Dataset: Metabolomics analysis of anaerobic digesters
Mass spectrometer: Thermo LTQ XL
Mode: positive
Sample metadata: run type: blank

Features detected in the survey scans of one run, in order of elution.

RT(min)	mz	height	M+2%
13.93	158.012	2.5e5	-
13.93	435.252	2.4e4	-
13.93	194.633	8.3e3	-
13.93	59.047	6.1e3	-
13.96	146.094	1.8e4	-
13.96	250.941	8.7e3	-
13.97	256.951	1.7e4	-
13.97	139.990	1.1e4	-
13.97	98.000	1.1e4	-
13.99	200.018	3.7e4	-
13.99	143.994	1.6e4	-
13.99	370.295	1.6e4	-
13.99	305.087	1.4e4	-
13.99	168.123	9.4e3	-
14.00	165.109	2.9e5	-
14.00	104.107	1.4e4	-
14.00	357.989	9.0e3	-
14.02	326.068	2.0e4	-
14.02	164.122	1.3e4	-
14.02	232.929	1.1e4	-
14.02	98.965	7.3e3	-
14.03	158.984	1.9e4	-
14.03	286.121	1.6e4	-
14.03	151.096	1.4e4	-
14.03	159.015	1.3e4	-
14.03	185.021	1.1e4	-
14.03	222.026	1.0e4	-
14.05	136.940	1.9e5	-
14.05	568.332	1.3e4	-
14.05	259.060	1.1e4	-
14.05	258.971	8.6e3	-
14.05	158.980	7.2e3	-
14.06	98.975	3.0e4	-
14.06	158.986	1.9e4	-
14.06	320.523	1.2e4	-
14.06	223.010	1.2e4	-
14.06	306.264	8.8e3	-
14.08	114.893	9.8e3	-
14.08	200.945	9.1e3	-
14.08	157.997	9.1e3	-
14.08	155.154	9.1e3	-
14.09	166.114	1.4e4	-
14.09	199.180	1.2e4	-
14.11	167.110	1.1e4	-
14.11	139.987	9.8e3	-
14.12	455.348	1.2e4	-
14.14	286.122	1.4e4	-
14.14	90.525	1.3e4	-
14.14	256.939	1.0e4	-
14.14	82.970	7.6e3	-
14.14	59.047	7.4e3	-
14.15	120.966	1.1e4	-
14.15	163.132	8.9e3	-
14.17	200.019	5.2e4	-
14.17	286.108	1.7e4	-
14.17	166.113	1.4e4	-
14.18	158.000	6.4e3	-
14.20	112.895	2.0e4	-
14.21	165.109	2.7e5	-
14.21	77.071	2.5e4	-
14.21	200.042	1.9e4	-
14.21	414.935	7.4e3	-
14.21	221.022	6.5e3	-
14.23	200.031	1.5e4	-
14.23	356.940	1.2e4	-
14.23	321.131	1.2e4	-
14.23	355.944	1.1e4	-
14.23	301.008	1.1e4	-
14.24	146.094	2.7e4	-
14.24	213.934	1.9e4	-
14.24	655.382	1.3e4	-
14.24	419.276	1.2e4	-
14.24	98.965	1.1e4	-
14.24	499.374	1.0e4	-
14.24	507.329	9.7e3	-
14.26	158.012	2.8e5	-
14.26	146.093	2.6e4	-
14.26	200.007	1.1e4	-
14.26	164.093	8.3e3	-
14.27	208.557	1.5e4	-
14.29	256.952	2.0e4	-
14.29	256.947	1.8e4	-
14.31	98.975	3.2e4	-
14.31	164.100	1.6e4	-
14.33	207.159	9.8e3	-
14.33	83.060	8.7e3	-
14.36	268.097	2.5e4	-
14.36	146.980	1.5e4	-
14.36	61.047	1.3e4	-
14.36	301.984	1.2e4	-
14.36	102.034	8.0e3	-
14.36	257.977	7.7e3	-
14.37	463.303	1.1e4	-
14.37	228.002	6.7e3	-
14.39	302.305	7.9e3	-
14.40	200.031	1.9e4	-
14.40	286.122	1.2e4	-
14.40	452.918	9.0e3	-
14.40	193.142	8.7e3	-
14.40	547.402	8.2e3	-
